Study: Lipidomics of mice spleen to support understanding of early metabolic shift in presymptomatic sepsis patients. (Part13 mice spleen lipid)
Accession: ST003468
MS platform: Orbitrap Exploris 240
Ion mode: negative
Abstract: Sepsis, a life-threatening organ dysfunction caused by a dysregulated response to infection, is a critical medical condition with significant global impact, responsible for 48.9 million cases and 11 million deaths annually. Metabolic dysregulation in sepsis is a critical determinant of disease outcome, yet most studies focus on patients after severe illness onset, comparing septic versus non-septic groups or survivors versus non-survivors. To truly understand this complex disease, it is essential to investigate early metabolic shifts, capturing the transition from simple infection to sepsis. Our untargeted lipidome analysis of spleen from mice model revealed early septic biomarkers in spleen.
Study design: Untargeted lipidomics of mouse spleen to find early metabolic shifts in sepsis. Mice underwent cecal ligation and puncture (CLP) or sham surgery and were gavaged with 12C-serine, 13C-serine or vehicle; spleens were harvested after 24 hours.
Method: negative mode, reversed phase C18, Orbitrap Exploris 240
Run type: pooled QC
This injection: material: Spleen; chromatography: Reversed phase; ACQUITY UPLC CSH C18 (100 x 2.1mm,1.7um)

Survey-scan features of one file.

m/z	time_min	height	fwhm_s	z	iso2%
857.131	6.01	1.0e7	8	1	-
870.001	6.02	1.1e7	7	1	51
868.003	6.02	9.8e6	7	1	-
878.032	6.02	8.8e6	8	1	85
845.146	6.08	4.0e6	3	1	56
797.165	6.09	6.1e6	5	1	53
719.149	6.09	3.6e6	4	-	-
721.147	6.09	3.3e6	4	1	32
521.082	6.12	5.1e7	5	1	31
611.133	6.12	3.5e7	5	1	39
593.122	6.12	1.2e7	5	1	35
966.104	6.12	3.7e6	15	1	97
729.178	6.13	3.3e8	5	1	53
850.560	6.13	5.4e6	7	1	17
683.172	6.13	3.8e6	5	1	38
947.177	6.16	1.0e7	13	1	70
958.071	6.16	5.7e6	15	1	-
957.072	6.16	4.3e6	14	-	-
203.087	6.16	3.5e6	8	-	-
225.025	6.17	1.6e7	6	-	-
387.097	6.17	1.2e7	7	1	18
877.215	6.18	5.5e8	6	1	70
239.060	6.18	3.5e8	6	-	-
223.028	6.18	1.5e8	6	-	-
313.078	6.18	1.5e8	6	1	14
240.059	6.18	4.7e7	6	1	7
241.056	6.18	3.5e7	6	-	-
224.027	6.18	2.1e7	6	1	6
867.187	6.18	1.6e7	8	1	106
297.047	6.18	1.4e7	6	-	-
202.079	6.18	1.1e7	8	1	-
939.160	6.18	1.0e7	6	1	74
903.210	6.18	7.6e6	6	1	57
803.105	6.18	4.7e6	7	1	63
953.121	6.18	4.3e6	14	1	77
894.206	6.18	4.1e6	8	1	89
893.154	6.19	1.7e7	7	1	75
950.177	6.21	3.5e6	14	-	-
956.071	6.23	4.5e6	15	-	-
799.166	6.29	3.5e6	5	-	-
729.178	6.32	5.2e8	6	1	53
593.122	6.32	2.2e8	6	1	42
683.172	6.32	9.7e7	6	1	50
521.082	6.32	1.8e7	6	1	32
611.133	6.32	1.3e7	6	1	36
797.165	6.32	1.1e7	10	1	-
723.145	6.32	5.7e6	8	1	18
1368.351	6.32	5.5e6	6	1	77
1367.350	6.32	3.5e6	6	-	-
746.167	6.34	7.2e6	9	1	50
719.149	6.35	2.3e7	8	1	82
799.142	6.35	6.5e6	7	1	62
808.036	6.35	4.8e6	8	1	106
817.157	6.36	1.1e7	7	1	71
895.154	6.36	7.1e6	7	-	-
727.108	6.36	5.8e6	7	1	86
826.560	6.39	4.3e6	7	1	14
818.065	6.53	1.7e7	9	-	-
863.163	6.53	3.9e6	7	1	54
747.168	6.54	5.2e6	11	-	-
802.139	6.54	4.8e6	9	1	12
812.033	6.54	4.2e6	9	1	29
808.037	6.55	8.4e6	10	1	109
819.066	6.56	1.2e7	9	-	-
521.082	6.56	9.4e6	7	1	43
829.095	6.56	7.6e6	10	1	-
203.087	6.56	3.7e6	7	-	-
593.122	6.57	1.2e9	7	1	44
639.127	6.57	4.0e7	7	1	40
720.149	6.57	1.1e7	10	-	-
748.166	6.57	4.0e6	11	-	-
661.109	6.57	3.7e6	7	1	52
202.079	6.58	1.1e7	8	1	-
683.172	6.59	1.9e8	8	1	52
799.138	6.59	1.8e7	10	1	58
820.064	6.59	1.4e7	10	1	36
811.035	6.59	6.1e6	9	-	-
719.149	6.60	1.6e7	10	-	-
721.147	6.60	1.3e7	10	1	-
828.094	6.60	1.0e7	10	-	-
746.168	6.60	7.0e6	11	-	-
797.164	6.61	7.6e6	12	1	-
546.189	6.70	7.9e6	6	1	92
206.973	6.71	7.0e6	7	1	2
939.161	6.78	9.9e6	7	1	77
817.157	6.79	7.6e6	6	1	69
727.107	6.79	4.1e6	6	1	55
747.565	6.81	1.2e7	7	1	12
850.560	6.86	6.1e6	8	1	22
893.155	6.88	1.8e7	12	1	75
803.105	6.88	5.6e6	12	1	66
1007.148	6.89	4.9e6	12	1	86
834.528	7.09	6.5e6	9	1	17
896.089	7.19	3.8e6	9	1	-
887.193	7.20	1.1e7	9	1	56
776.544	7.20	7.0e6	8	1	12
898.087	7.20	4.3e6	9	1	-
906.118	7.20	4.0e6	10	1	86
817.158	7.21	3.8e6	10	1	69
893.155	7.26	4.0e6	16	1	73
885.549	7.30	2.2e7	8	1	16
826.560	7.37	2.9e7	9	1	14
762.507	7.37	6.7e6	8	1	15
803.196	7.37	3.8e6	8	1	60
206.973	7.41	4.2e6	12	1	2
922.076	7.52	1.1e7	8	1	104
898.184	7.52	4.2e6	9	1	-
932.105	7.53	1.7e7	9	-	-
934.104	7.53	1.2e7	9	-	-
903.153	7.55	1.2e7	8	1	-
906.151	7.55	4.2e6	7	1	20
743.139	7.56	3.1e8	8	1	59
833.188	7.56	2.7e7	8	1	68
869.165	7.56	1.5e7	9	1	97
933.106	7.56	1.4e7	9	-	-
947.181	7.56	1.0e7	12	1	72
852.575	7.56	9.0e6	10	1	17
815.178	7.56	7.1e6	8	1	-
896.187	7.56	6.2e6	9	1	-
935.104	7.56	6.2e6	9	-	-
202.079	7.56	4.0e6	14	-	-
789.144	7.57	1.7e7	8	1	62
788.523	7.57	4.6e6	8	1	16
727.108	7.58	5.7e6	8	1	56
817.155	7.60	9.3e6	8	1	68
810.528	7.61	7.8e6	10	1	17
803.196	7.63	1.2e7	8	1	62
667.141	7.68	1.1e8	7	1	51
802.560	7.68	3.2e7	10	1	13
595.101	7.68	2.8e7	7	1	41
713.146	7.68	8.0e6	6	1	48
793.169	7.68	4.9e6	8	1	94
593.122	7.68	4.3e6	8	1	-
873.159	7.69	9.0e6	17	1	60
902.113	7.71	2.0e7	9	1	65
892.084	7.71	9.7e6	8	1	90
206.973	7.78	4.1e6	17	1	-
843.167	7.84	4.7e6	8	1	53
871.164	7.88	5.1e6	7	1	-
743.139	7.90	2.4e7	8	1	59
833.189	7.90	8.1e6	8	1	65
893.155	7.90	6.2e6	15	1	73
567.088	7.90	5.5e6	7	1	33
947.181	7.90	5.0e6	8	1	68
521.082	7.90	4.3e6	8	1	28
828.575	7.91	7.5e6	11	1	16
879.194	7.91	6.0e6	9	1	65
869.165	7.91	5.1e6	8	1	-
738.508	7.94	1.1e7	9	1	12
1042.121	7.97	4.9e6	8	1	45
1040.122	7.97	4.4e6	7	1	-
1021.196	7.98	9.1e6	14	1	82
224.027	8.06	8.3e6	8	-	-
951.234	8.07	4.6e8	8	1	80
313.078	8.07	1.8e8	8	1	14
239.060	8.07	1.2e8	8	-	-
223.028	8.07	6.6e7	8	-	-
387.097	8.07	2.0e7	8	1	19
297.047	8.07	2.0e7	7	-	-
943.204	8.07	1.8e7	8	1	41
240.059	8.07	1.6e7	8	1	7
941.206	8.07	1.5e7	9	1	-
241.056	8.07	1.1e7	8	-	-
225.025	8.07	7.2e6	7	-	-
968.223	8.07	6.8e6	8	1	79
978.230	8.07	5.5e6	8	1	50
298.046	8.07	4.2e6	8	-	-
202.079	8.08	8.2e6	14	-	-
953.129	8.08	5.5e6	9	1	-
977.230	8.08	5.4e6	8	-	-
1030.093	8.08	3.9e6	13	1	-
507.121	8.09	4.6e6	8	1	28
1032.091	8.09	4.3e6	15	1	-
461.116	8.10	1.2e7	8	1	29
579.070	8.10	3.8e6	7	1	40
743.139	8.16	4.2e8	10	1	57
835.187	8.16	3.2e7	10	1	-
815.178	8.16	1.2e7	10	-	-
816.178	8.16	9.9e6	10	1	47
764.522	8.16	8.9e6	11	1	14
838.186	8.16	3.6e6	10	1	15
789.144	8.18	3.4e7	9	1	56
833.189	8.19	4.6e7	10	1	-
797.603	8.20	7.0e6	8	1	13
949.180	8.21	7.4e6	13	-	-
869.165	8.22	1.3e7	11	1	102
947.181	8.22	1.0e7	12	-	-
903.152	8.22	6.2e6	8	1	74
896.186	8.22	4.9e6	10	1	70
873.162	8.24	5.2e6	12	1	-
948.182	8.25	8.1e6	12	-	-
950.181	8.25	3.8e6	13	-	-
567.088	8.27	1.1e7	9	1	33
932.105	8.27	8.8e6	8	1	66
922.076	8.27	6.6e6	8	1	97
521.082	8.27	6.3e6	10	-	-
714.508	8.28	3.8e6	9	1	14
879.194	8.29	3.3e6	8	1	66
667.141	8.32	1.3e7	9	1	47
746.512	8.34	1.6e7	9	1	14
